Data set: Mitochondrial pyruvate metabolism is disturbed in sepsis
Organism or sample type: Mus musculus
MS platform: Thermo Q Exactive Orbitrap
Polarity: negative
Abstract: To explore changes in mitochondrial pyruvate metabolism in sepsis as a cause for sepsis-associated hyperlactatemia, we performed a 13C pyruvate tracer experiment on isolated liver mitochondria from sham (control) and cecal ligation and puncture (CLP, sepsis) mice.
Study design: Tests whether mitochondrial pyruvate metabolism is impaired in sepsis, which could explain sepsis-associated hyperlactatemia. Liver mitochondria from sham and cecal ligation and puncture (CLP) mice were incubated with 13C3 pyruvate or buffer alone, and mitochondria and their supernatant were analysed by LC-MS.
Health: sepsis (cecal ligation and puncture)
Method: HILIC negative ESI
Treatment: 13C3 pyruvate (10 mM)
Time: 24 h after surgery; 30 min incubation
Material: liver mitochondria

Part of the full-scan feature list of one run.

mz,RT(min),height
240.160,25.38,5.6e7
87.045,25.39,3.0e7
212.074,25.48,3.0e7
212.074,25.57,2.8e7
212.074,25.79,3.2e7
282.206,25.79,2.3e7
115.921,25.91,2.8e7
385.269,26.10,1.9e7
198.186,26.23,2.4e7
115.921,26.28,3.2e7
141.017,26.28,2.1e7
130.944,26.30,1.7e7
212.074,26.36,3.3e7
141.017,26.37,3.6e7
87.045,26.51,2.1e7
141.017,26.52,7.0e7
282.206,26.52,2.1e7
130.944,26.52,2.0e7
115.921,26.53,4.1e7
342.226,26.53,3.5e7
210.149,26.53,2.0e7
115.921,26.56,3.9e7
87.045,26.58,2.1e7
353.242,26.59,1.6e7
280.190,26.61,4.6e7
348.263,26.61,2.8e7
141.017,26.68,5.7e7
115.921,26.75,3.8e7
341.242,26.78,1.8e7
141.017,26.80,4.3e7
115.921,26.81,4.0e7
87.045,26.81,2.1e7
87.045,26.92,2.2e7
212.074,26.93,3.4e7
367.258,26.99,1.8e8
212.074,27.00,3.5e7
212.074,27.05,3.5e7
399.321,27.05,1.8e7
115.921,27.10,3.3e7
87.045,27.10,2.4e7
212.074,27.11,3.6e7
141.017,27.11,3.1e7
326.304,27.17,8.6e7
212.074,27.18,3.6e7
115.921,27.20,3.2e7
141.017,27.23,2.8e7
115.921,27.27,3.1e7
230.175,27.28,2.3e7
130.944,27.28,1.8e7
212.074,27.31,3.7e7
115.921,27.44,3.2e7
212.074,27.45,3.7e7
212.074,27.52,3.5e7
115.921,27.55,2.9e7
369.274,27.59,2.6e7
282.206,27.69,5.1e7
87.045,27.69,2.4e7
326.304,27.72,4.6e7
212.074,27.75,4.0e7
212.074,27.82,3.7e7
212.074,27.85,3.7e7
115.921,27.88,3.1e7
115.921,27.93,3.0e7
212.074,27.99,3.9e7
399.321,27.99,3.1e7
115.921,28.08,3.0e7
282.206,28.17,4.9e7
342.226,28.18,1.7e7
142.123,28.22,1.6e7
284.221,28.23,4.1e7
344.242,28.23,2.7e7
115.921,28.23,2.7e7
212.074,28.44,4.3e7
87.045,28.44,2.1e7
115.921,28.49,2.9e7
87.045,28.52,2.0e7
115.921,28.54,3.1e7
326.231,28.59,7.2e7
87.045,28.59,1.9e7
87.045,28.64,2.0e7
265.147,28.69,1.7e8
115.921,28.71,2.7e7
212.074,28.74,4.4e7
115.921,28.79,2.7e7
115.921,28.94,2.6e7
212.074,29.03,4.6e7
212.074,29.08,4.6e7
87.045,29.08,2.0e7
309.172,29.12,7.5e7
115.921,29.12,2.7e7
212.074,29.19,4.9e7
115.921,29.26,2.9e7
223.169,29.30,3.9e7
353.198,29.33,5.4e7
223.170,29.37,3.8e7
115.921,29.37,3.3e7
87.045,29.37,2.0e7
130.944,29.37,1.7e7
311.167,29.40,2.7e7
397.225,29.45,3.1e7
212.074,29.47,5.1e7
115.921,29.50,3.1e7
130.944,29.50,1.6e7
441.251,29.53,1.6e7
619.288,29.57,2.5e7
212.074,29.59,5.1e7
115.920,29.60,2.8e7
293.178,29.65,3.0e7
87.045,29.65,2.0e7
130.944,29.65,1.6e7
507.272,29.68,1.8e7
212.074,29.73,5.1e7
432.220,29.73,3.5e7
212.074,29.76,5.1e7
295.226,29.78,2.3e7
325.182,29.81,2.0e7
115.921,29.83,3.3e7
130.944,29.83,1.8e7
212.074,29.85,5.2e7
115.921,29.87,3.3e7
344.242,29.88,2.9e7
130.944,29.88,1.9e7
212.074,29.90,5.2e7
87.045,29.93,2.0e7
130.944,29.93,1.9e7
225.185,30.00,1.6e7
212.074,30.02,5.3e7
212.074,30.12,5.5e7
115.921,30.21,3.4e7
400.305,30.22,2.6e7
87.045,30.26,2.0e7
115.921,30.29,3.3e7
297.242,30.35,1.7e7
87.045,30.37,1.9e7
251.201,30.37,1.6e7
115.921,30.38,3.1e7
115.921,30.41,2.9e7
212.074,30.44,5.8e7
212.074,30.51,5.7e7
212.074,30.55,6.0e7
391.286,30.55,2.5e7
254.370,30.60,4.6e7
115.921,30.67,3.2e7
227.201,30.68,2.9e7
301.215,30.76,4.3e7
130.944,30.76,2.0e7
212.074,30.78,6.1e7
599.319,30.78,4.5e7
87.045,30.83,1.8e7
277.216,30.84,7.4e7
212.074,30.91,6.7e7
115.921,30.91,3.8e7
212.074,30.97,6.1e7
254.219,30.99,3.0e7
212.074,31.02,6.3e7
254.219,31.02,3.4e7
253.216,31.05,1.9e8
115.920,31.05,3.9e7
130.944,31.05,2.1e7
212.074,31.10,6.4e7
130.944,31.15,2.6e7
327.231,31.17,4.9e8
655.472,31.17,2.6e7
212.074,31.27,6.1e7
631.472,31.31,2.0e7
115.920,31.33,4.8e7
280.235,31.34,6.5e7
303.231,31.38,6.9e8
115.920,31.38,5.3e7
130.944,31.40,3.1e7
583.472,31.41,3.7e7
607.472,31.41,3.0e7
279.231,31.43,1.3e9
115.920,31.43,5.9e7
130.944,31.43,3.1e7
100.933,31.43,2.2e7
559.472,31.45,4.2e7
212.074,31.48,6.5e7
130.944,31.51,3.4e7
212.074,31.58,6.7e7
115.920,31.58,4.6e7
130.944,31.59,2.4e7
115.921,31.62,5.0e7
212.074,31.63,6.7e7
130.944,31.63,2.9e7
438.357,31.66,2.8e7
212.074,31.72,6.7e7
329.246,31.74,4.1e7
255.232,31.77,2.2e8
130.944,31.80,2.1e7
115.920,31.83,4.5e7
212.074,31.84,7.0e7
256.235,31.86,2.7e8
255.232,31.88,1.7e9
305.247,31.88,9.6e7
511.472,31.89,6.8e7
130.944,31.89,2.6e7
819.514,31.90,3.1e7
771.515,31.91,1.8e7
115.920,31.92,4.6e7
305.247,31.95,8.0e7
115.920,31.98,4.5e7
115.920,32.04,4.5e7
212.074,32.09,7.4e7
87.045,32.10,1.9e7
281.247,32.13,4.4e8
212.074,32.13,7.3e7
130.944,32.13,2.7e7
281.247,32.17,7.1e8
130.944,32.17,2.9e7
281.247,32.21,7.5e8
115.920,32.22,5.5e7
563.504,32.22,2.3e7
281.247,32.27,6.8e8
130.944,32.30,3.0e7
212.074,32.32,7.2e7
115.921,32.42,4.0e7
130.944,32.42,2.5e7
212.074,32.46,7.0e7
130.944,32.52,1.9e7
130.944,32.54,2.2e7
307.262,32.62,3.2e7
115.921,32.64,3.5e7
115.921,32.68,3.7e7
130.944,32.68,2.1e7
212.074,32.69,7.1e7
212.074,32.78,7.3e7
885.545,32.80,2.7e7
115.921,32.86,3.2e7
212.074,32.90,7.3e7
115.920,32.93,3.4e7
212.074,32.99,7.3e7
115.921,33.00,3.4e7
130.944,33.02,2.0e7
212.074,33.09,7.1e7
130.944,33.14,2.0e7
212.074,33.16,7.3e7
283.263,33.16,2.5e7
212.074,33.19,7.5e7
283.263,33.20,8.5e7
115.920,33.22,3.4e7
283.263,33.25,2.6e8
212.074,33.28,7.7e7
284.266,33.30,9.5e7
130.944,33.32,2.2e7
283.263,33.33,5.1e8
115.920,33.34,3.7e7
130.944,33.34,2.0e7
574.450,33.38,2.0e7
115.921,33.42,2.7e7
115.921,33.50,2.6e7
115.921,33.60,2.4e7
865.498,33.62,1.8e7
212.074,33.70,7.7e7
212.074,33.74,7.3e7
817.499,33.77,4.4e7
115.920,33.80,2.4e7
115.921,33.89,2.2e7
212.074,33.93,7.1e7
212.074,34.00,7.0e7
115.920,34.06,2.3e7
87.045,34.09,1.6e7
212.074,34.20,6.5e7
115.921,34.25,2.2e7
141.017,34.25,1.6e7
141.017,34.30,2.7e7
115.921,34.33,2.3e7
212.074,34.35,6.1e7
141.017,34.44,4.3e7
141.017,34.47,5.6e7
141.017,34.54,7.5e7
141.017,34.57,9.3e7
115.921,34.60,1.6e7
141.017,34.64,1.4e8
305.021,34.69,2.7e7
141.017,34.70,1.5e8
223.019,34.70,2.5e7
141.017,34.81,1.4e8
115.921,34.82,1.8e7
141.017,34.90,1.0e8
115.921,34.95,1.7e7
141.017,35.01,7.4e7
115.921,35.02,1.6e7
201.025,35.06,1.9e7
115.921,35.11,1.6e7
217.002,35.17,3.0e7
141.017,35.20,4.1e7
235.973,35.32,2.3e7
141.017,35.35,3.1e7
141.017,35.37,2.8e7
141.017,35.63,2.5e7
141.017,35.79,2.1e7
141.017,35.83,1.9e7
141.017,35.92,1.9e7
141.017,35.98,1.9e7
141.017,36.08,1.8e7
141.017,36.35,1.6e7
141.017,36.55,1.6e7
